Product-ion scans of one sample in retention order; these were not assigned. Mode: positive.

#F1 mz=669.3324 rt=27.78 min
181.026:146
245.094:46
283.110:40
301.156:127
313.120:121
369.182:797
501.143:54
557.206:420
613.268:999
669.331:392

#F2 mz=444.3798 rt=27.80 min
100.954:101
176.992:999
192.164:120
200.941:113
219.968:112
228.055:121
274.909:124
292.079:121
311.290:153
325.335:203
367.358:122
434.991:111
435.977:106

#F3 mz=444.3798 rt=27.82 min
165.151:33
167.027:46
177.023:184
211.147:68
310.196:34
318.280:85
341.234:37
359.139:57
365.346:66
381.330:95
384.300:104
385.123:50
386.306:55
392.908:63
398.786:46
399.402:433
408.337:45
426.451:391
427.316:436
428.227:38
429.107:999
429.739:35

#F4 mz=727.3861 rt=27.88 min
184.059:101
402.344:109
445.292:100
455.442:106
459.342:119
535.402:100
544.230:161
564.508:103
576.396:104
619.112:132
629.760:102
642.517:115
646.363:77
667.647:371
668.625:430
669.474:306
681.994:79
683.457:147
691.444:158
708.793:85
709.451:999
710.667:696

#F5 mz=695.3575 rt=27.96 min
378.418:202
479.354:215
533.523:256
571.716:202
575.644:305
580.531:393
586.087:184
593.598:276
594.549:999
595.431:208
597.722:202
610.362:217
621.536:188
634.443:226
635.568:273
637.619:502
638.386:217
639.493:195
640.514:203
644.498:189
651.877:487
677.599:710

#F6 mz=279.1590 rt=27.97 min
149.023:999

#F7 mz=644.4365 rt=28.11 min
187.157:40
227.181:52
241.209:999
255.246:124
373.281:119
427.343:987
441.478:43
445.243:21
555.570:30
573.466:81
626.596:40
627.611:210

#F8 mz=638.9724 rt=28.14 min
504.022:52
594.488:296
630.147:999
631.050:56

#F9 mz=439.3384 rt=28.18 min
107.098:61
127.070:52
165.001:55
169.147:75
193.059:55
197.125:48
279.260:48
299.266:68
313.168:77
323.215:66
327.205:51
353.946:52
355.224:174
365.292:49
369.209:59
377.899:78
379.230:145
381.282:81
383.272:398
397.317:49
421.314:999
422.412:267

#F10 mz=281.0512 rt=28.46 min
81.114:41
95.104:73
97.094:48
111.137:59
123.106:165
135.084:24
137.084:130
155.165:44
163.163:27
164.090:25
179.206:52
182.876:39
185.214:39
193.211:62
197.102:40
207.245:89
221.236:129
224.843:86
225.779:32
235.293:139
239.155:101
263.231:999

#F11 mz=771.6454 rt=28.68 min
163.204:541
173.114:268
175.059:301
228.286:267
244.145:999
273.735:287
398.455:220
548.783:182
572.434:204
629.822:249
647.783:400
685.689:226
687.283:355
711.226:282
712.162:407
712.812:637
713.819:268
724.760:207
727.682:205
733.353:306
753.767:336
754.908:808

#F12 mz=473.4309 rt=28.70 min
129.117:113
173.136:135
174.066:566
181.081:132
205.117:117
233.147:109
301.266:145
314.223:122
315.348:190
349.330:101
374.164:239
386.337:168
413.328:263
415.010:131
417.278:691
428.477:180
429.180:100
431.878:163
446.927:104
455.373:999
456.346:402
457.388:151

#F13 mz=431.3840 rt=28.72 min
163.135:101
164.104:113
173.068:185
174.078:175
181.136:96
182.115:75
192.110:59
193.139:82
194.148:69
198.143:99
199.155:120
209.122:107
210.124:100
226.164:87
227.171:236
228.171:600
229.174:564
244.139:868
245.187:999
273.328:79
312.315:102
415.321:81

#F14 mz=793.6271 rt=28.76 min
184.049:56
220.183:53
221.188:124
250.235:154
266.240:127
294.268:43
362.321:114
408.324:999
465.972:32
469.564:34
477.564:28
509.348:34
601.688:35
607.347:31
608.805:173
667.872:28
695.556:28
709.199:71
735.702:162
749.323:35
775.876:98
782.588:36

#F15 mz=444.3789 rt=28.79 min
123.094:306
196.025:268
216.164:109
223.229:228
257.287:999
285.273:332
297.258:92
302.312:98
305.182:151
307.355:238
310.379:223
315.355:119
324.238:96
333.172:105
371.341:185
384.399:178
387.372:120
394.902:150
399.177:165
400.213:124
408.479:95
425.882:232

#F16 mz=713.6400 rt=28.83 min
184.053:59
244.251:51
328.336:999
386.308:55
457.523:46
544.733:88
556.351:51
575.588:43
580.276:45
604.998:65
611.848:61
617.025:48
620.558:58
628.419:115
632.683:64
653.527:80
654.710:55
655.615:98
669.478:45
678.138:42
695.810:53
696.636:51

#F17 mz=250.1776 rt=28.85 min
110.033:84
118.083:114
119.047:234
133.153:934
135.132:33
144.855:101
146.965:62
149.050:53
151.173:60
165.172:51
174.038:51
177.092:91
180.056:131
188.164:104
191.112:182
194.125:142
204.970:103
207.034:574
208.085:300
222.206:820
232.103:999
233.258:203

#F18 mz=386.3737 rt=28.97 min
94.104:62
165.198:93
166.113:65
172.108:90
196.167:92
201.095:102
231.223:93
242.172:97
288.179:74
297.370:114
301.088:85
312.282:73
313.352:63
316.339:67
323.318:357
326.350:200
327.298:164
341.393:323
354.396:135
368.315:999
369.359:943
378.073:88

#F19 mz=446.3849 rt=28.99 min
138.935:47
226.168:251
227.879:38
277.279:75
287.190:79
299.281:47
307.153:45
308.262:47
318.336:58
341.348:42
361.403:72
362.191:76
386.395:185
388.294:40
389.468:38
401.264:37
405.274:38
411.365:89
428.428:383
429.300:369
430.141:999
431.160:113

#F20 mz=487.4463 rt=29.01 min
241.260:179
242.272:286
300.278:125
324.904:131
357.298:156
376.427:164
379.250:84
400.325:88
405.467:139
423.498:171
427.371:370
430.444:124
431.429:127
441.762:216
442.454:442
444.325:93
445.469:999
452.448:95
457.657:90
469.446:799
470.379:448
471.468:152

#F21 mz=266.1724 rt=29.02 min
95.085:10
97.064:5
97.101:9
111.116:8
121.101:7
135.117:8
149.132:6
220.167:49
223.978:86
224.979:200
247.242:12
248.246:22
266.173:999

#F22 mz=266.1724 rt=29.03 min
59.024:40
110.065:41
122.046:28
137.088:42
151.096:51
154.109:30
164.101:56
165.143:62
177.155:42
178.144:28
181.032:81
185.054:24
206.180:124
207.224:22
210.256:93
220.233:198
221.156:102
224.195:61
247.281:171
248.211:999
249.235:98
250.146:25

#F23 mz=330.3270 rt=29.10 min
253.045:65
254.094:32
255.096:36
267.228:21
270.171:177
312.368:256
313.333:999

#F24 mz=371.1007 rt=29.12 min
147.065:44
149.045:401
150.044:40
151.041:195
167.055:85
195.036:74
266.999:243
268.260:24
268.976:30
281.051:133
282.051:35
283.048:217
285.010:715
299.061:96
300.060:49
301.059:217
310.310:999
321.913:25
352.394:198
353.395:66
354.336:189
355.070:507

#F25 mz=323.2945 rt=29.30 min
95.085:630
97.101:338
109.101:999
111.117:270
113.060:448
123.081:223
123.117:936
127.075:211
137.096:232
137.132:708
141.091:254
151.112:215
151.148:632
155.106:358
165.164:377
179.144:248
183.137:215
221.191:216
277.288:292
287.273:215
305.283:587
323.291:787

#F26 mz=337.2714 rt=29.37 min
97.101:65
109.119:73
123.047:71
137.112:77
141.132:80
151.111:155
193.211:54
221.102:75
239.271:87
241.240:63
249.153:76
265.053:58
277.196:176
279.116:89
282.141:59
291.358:126
295.225:91
301.339:275
307.352:827
309.315:54
319.339:999
320.357:110

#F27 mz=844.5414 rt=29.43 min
184.142:29
187.090:32
241.160:339
255.129:81
387.203:193
427.270:286
441.310:395
455.361:45
515.229:86
569.385:28
573.360:169
627.512:999
641.455:91
659.816:107
755.527:100
773.640:41
826.533:31
827.698:40

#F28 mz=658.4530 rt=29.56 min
183.079:25
201.106:30
241.178:738
255.168:194
387.327:99
441.324:999
455.501:39
569.294:29
587.387:136
640.443:32
641.453:173

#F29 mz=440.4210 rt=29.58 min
97.016:23
233.274:29
250.177:32
266.290:23
314.345:40
352.377:68
355.233:31
356.332:30
359.442:37
377.429:53
380.330:43
381.435:54
383.370:62
384.307:38
395.474:66
396.288:35
397.438:23
408.341:29
409.888:29
413.276:35
422.508:999
431.890:48

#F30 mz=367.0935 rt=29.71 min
97.092:37
109.140:39
123.086:42
149.111:34
151.179:62
165.144:44
205.027:30
209.169:31
212.257:38
225.264:38
235.247:72
254.308:28
255.230:46
282.297:44
296.368:127
307.288:42
309.073:999
323.326:27
325.265:26
340.155:372
349.347:739
350.334:47

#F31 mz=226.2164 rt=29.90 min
84.027:28
86.118:328
100.110:103
113.104:38
138.178:40
141.138:122
143.135:23
162.180:28
168.137:142
169.199:68
173.134:83
181.134:33
184.094:47
190.243:92
191.178:205
199.144:28
207.113:23
208.217:999
209.161:384
210.268:24

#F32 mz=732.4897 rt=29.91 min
101.060:109
111.044:24
115.075:22
183.101:29
184.073:999
187.097:39
241.144:52
269.247:339
301.165:115
455.337:30
469.350:29

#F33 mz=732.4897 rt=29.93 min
183.971:999
269.181:927
301.233:344
384.905:61
401.479:42
406.331:37
429.241:45
455.458:345
469.407:906
487.347:650
492.993:52
521.401:38
530.431:38
532.390:39
607.322:41
648.327:51
651.241:68
655.503:809
656.690:38
674.454:43
714.513:76
715.588:200

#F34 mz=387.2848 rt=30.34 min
187.174:183
196.146:98
201.141:82
241.191:157
247.228:81
267.316:121
299.187:89
301.334:181
302.066:101
303.242:138
313.288:113
327.384:123
329.278:239
331.287:433
341.386:137
344.169:191
345.294:127
355.838:104
364.984:156
369.387:999
370.430:347
385.444:124

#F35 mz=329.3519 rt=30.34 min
98.984:910
102.848:62
103.007:62
128.954:121
156.175:310
157.178:98
183.063:76
209.097:68
212.236:184
213.241:150
217.049:360
226.886:175
252.737:61
255.102:160
258.171:63
273.112:999
288.252:66
311.164:485

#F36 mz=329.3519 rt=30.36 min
175.064:166
176.977:138
181.003:62
187.222:86
204.168:44
209.194:49
217.044:404
241.161:40
245.115:75
251.091:506
252.208:66
253.073:999
254.072:46
255.141:101
273.142:977
274.195:115
283.334:110
284.240:64
301.293:252
302.067:52
311.294:507
313.333:78

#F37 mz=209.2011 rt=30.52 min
85.120:28
93.065:57
95.099:63
100.079:50
111.067:27
112.021:25
123.082:117
124.092:26
125.076:31
129.117:29
139.127:160
149.079:132
150.028:122
151.080:71
153.095:82
163.168:112
167.159:34
168.129:80
173.217:204
180.100:68
191.122:999
193.094:25

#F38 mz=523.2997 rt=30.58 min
116.963:115
193.092:114
221.082:113
297.152:28
309.279:82
311.162:25
325.174:394
401.244:999
445.288:33
463.338:24
505.412:53

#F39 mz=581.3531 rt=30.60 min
163.190:128
221.125:137
363.200:174
442.515:139
447.680:111
461.721:125
485.461:124
488.133:121
497.352:174
499.329:135
507.455:140
517.587:124
520.167:131
521.393:382
522.456:135
523.536:248
525.389:433
538.405:156
545.499:162
562.868:336
563.711:999
564.827:225

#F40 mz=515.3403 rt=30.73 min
118.862:28
128.952:34
233.114:32
240.080:36
257.907:39
278.763:40
279.853:31
347.142:60
369.686:38
403.203:296
416.471:33
441.254:451
444.068:41
459.266:999

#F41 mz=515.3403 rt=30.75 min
403.296:22
441.269:159
455.286:44
459.317:999
469.372:21
479.497:34
497.414:138
498.392:36

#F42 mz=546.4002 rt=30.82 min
283.293:645
301.226:999
346.370:27
403.402:65
413.713:24
427.464:27
460.799:22
461.522:72
469.457:179
472.467:35
487.453:75
488.413:39
489.542:40
490.575:22
502.696:22
511.546:39
526.937:30
527.851:51
528.853:388
529.561:973

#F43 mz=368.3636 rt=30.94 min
97.128:107
105.996:84
132.082:99
135.142:108
138.151:49
151.096:66
163.156:60
169.137:63
217.258:51
218.263:62
222.069:52
245.209:92
281.155:65
292.299:49
294.367:70
309.176:52
310.096:127
313.285:59
322.371:73
337.154:179
350.388:999
351.399:486

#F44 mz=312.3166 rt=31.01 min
136.152:21
193.225:21
200.216:22
242.268:30
276.347:75
277.327:454
294.330:121
295.321:999

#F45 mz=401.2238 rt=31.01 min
201.112:14
311.294:642
312.298:196
345.161:235
401.223:999

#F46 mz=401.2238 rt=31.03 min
201.153:55
311.345:999
329.247:34
345.202:352
346.286:55
383.248:139
384.410:26
392.967:34

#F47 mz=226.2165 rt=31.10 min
71.054:45
81.082:79
86.089:321
112.036:25
114.021:75
136.048:36
137.011:32
141.165:123
150.164:154
151.162:45
152.066:26
166.187:632
167.132:156
168.206:132
180.180:181
182.994:30
184.150:195
184.946:48
191.194:424
208.195:649
209.257:999
210.198:28

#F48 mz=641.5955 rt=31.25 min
238.997:435
255.203:348
332.163:241
387.386:301
441.405:442
452.449:246
456.405:264
532.962:207
536.777:259
539.274:315
556.488:301
557.373:334
559.476:306
581.446:669
582.496:341
583.455:545
587.455:248
607.538:335
621.136:461
623.517:999
624.602:462
631.984:266

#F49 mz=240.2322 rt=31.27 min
58.037:47
72.103:61
100.098:202
123.052:118
124.141:50
141.089:54
150.122:50
152.164:57
154.098:41
164.163:44
167.103:56
170.194:122
180.091:122
181.097:346
182.067:35
184.089:42
195.167:277
198.050:48
205.237:378
212.123:34
222.178:220
223.179:999

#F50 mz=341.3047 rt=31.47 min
81.076:104
83.073:62
85.078:48
95.037:182
97.074:173
99.073:14
109.068:138
111.050:94
123.025:117
125.054:28
137.039:78
139.037:13
151.061:43
153.070:14
165.102:23
179.103:20
193.145:18
249.225:70
265.237:14
267.234:267
285.250:544
341.309:999

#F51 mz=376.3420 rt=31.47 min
91.075:474
107.119:512
117.153:453
123.928:503
128.953:999
140.115:565
289.760:438

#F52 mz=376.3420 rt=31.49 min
89.092:32
90.090:26
133.060:25
151.017:134
152.108:60
161.103:24
182.176:24
219.094:22
289.294:22
313.163:23
314.361:22
330.184:21
340.217:40
341.408:43
358.389:112
359.417:999
360.255:67

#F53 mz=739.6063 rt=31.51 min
210.985:98
271.250:114
296.314:121
323.342:162
363.913:187
381.234:114
399.344:999
433.433:147
578.522:111
653.409:126
654.225:393
657.406:96
665.530:837
679.598:174
680.818:387
681.658:648
682.481:118
697.404:112
703.546:202
704.678:157
721.344:483
722.771:385

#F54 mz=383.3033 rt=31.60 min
99.113:95
109.131:44
137.934:44
183.221:99
193.129:80
230.256:49
231.168:42
247.284:113
257.242:40
263.290:58
265.273:43
285.313:45
295.187:91
299.246:64
309.278:76
317.255:72
323.309:146
327.129:127
341.325:87
355.267:262
365.313:999
366.204:40

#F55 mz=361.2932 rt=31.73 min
91.054:881
92.067:587
95.085:999
104.008:517
132.136:553
133.100:926
145.859:651
292.758:748
334.370:682
344.180:700

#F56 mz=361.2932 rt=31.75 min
109.128:68
134.126:63
135.148:70
149.072:69
175.012:77
201.152:71
202.152:131
210.018:93
214.201:63
216.195:100
217.227:65
224.146:83
249.202:78
260.280:64
270.288:131
294.303:316
301.220:95
305.264:75
312.271:256
341.374:92
343.318:999
344.375:444

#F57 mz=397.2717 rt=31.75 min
95.085:70
128.953:90
158.209:51
188.060:50
251.004:57
274.256:59
323.226:999
323.942:54
336.718:54
341.235:354
354.372:285
355.376:71

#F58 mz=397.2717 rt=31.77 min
111.118:35
137.058:48
151.112:39
152.118:38
153.079:80
252.256:33
267.125:65
271.103:35
283.189:49
299.330:30
310.090:35
311.985:35
320.360:30
323.293:999
337.389:39
341.314:190
354.278:85
361.432:93
367.339:73
369.702:39
379.379:656
380.428:193

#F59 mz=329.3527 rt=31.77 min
98.984:999
126.989:60
132.931:77
217.060:72
226.886:134
255.118:84
268.265:106
289.060:59
311.317:78

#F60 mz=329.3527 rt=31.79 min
163.103:38
175.090:123
177.031:92
187.099:95
197.122:123
207.108:42
209.154:43
219.108:42
248.012:31
251.057:396
252.988:999
254.117:36
255.199:124
267.274:44
269.201:68
272.188:39
273.270:79
283.242:51
293.304:89
299.268:39
311.316:305
312.348:178

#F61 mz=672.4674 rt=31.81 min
201.174:113
255.209:999
286.182:31
287.321:21
401.305:264
444.477:27
454.737:40
455.421:949
583.529:47
587.440:28
596.642:62
601.439:257
637.571:21
654.658:94
655.586:236

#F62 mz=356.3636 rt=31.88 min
113.015:110
124.070:125
128.953:353
144.927:203
195.148:128
267.999:295
268.999:196
285.010:530
286.010:999
287.008:600
335.151:127
338.341:140
338.374:171

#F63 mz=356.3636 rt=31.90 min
135.018:74
140.102:84
176.103:87
199.049:87
211.251:80
245.207:113
267.128:157
268.105:615
269.105:405
271.055:348
272.213:61
282.334:135
285.086:248
287.080:227
295.740:180
297.309:103
299.270:105
312.119:68
313.203:61
329.156:79
338.345:999
340.358:76

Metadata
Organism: Homo sapiens
Mass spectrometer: LTQ Orbitrap Velos
Preparation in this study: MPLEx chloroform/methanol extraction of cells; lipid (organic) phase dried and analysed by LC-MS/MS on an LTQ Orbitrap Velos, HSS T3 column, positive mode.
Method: lipidomics LC-MS/MS, positive mode, HSS T3, LTQ Orbitrap Velos
Material: primary lung fibroblasts
Time: 48 h
Treatment: mock infection (no virus)
Data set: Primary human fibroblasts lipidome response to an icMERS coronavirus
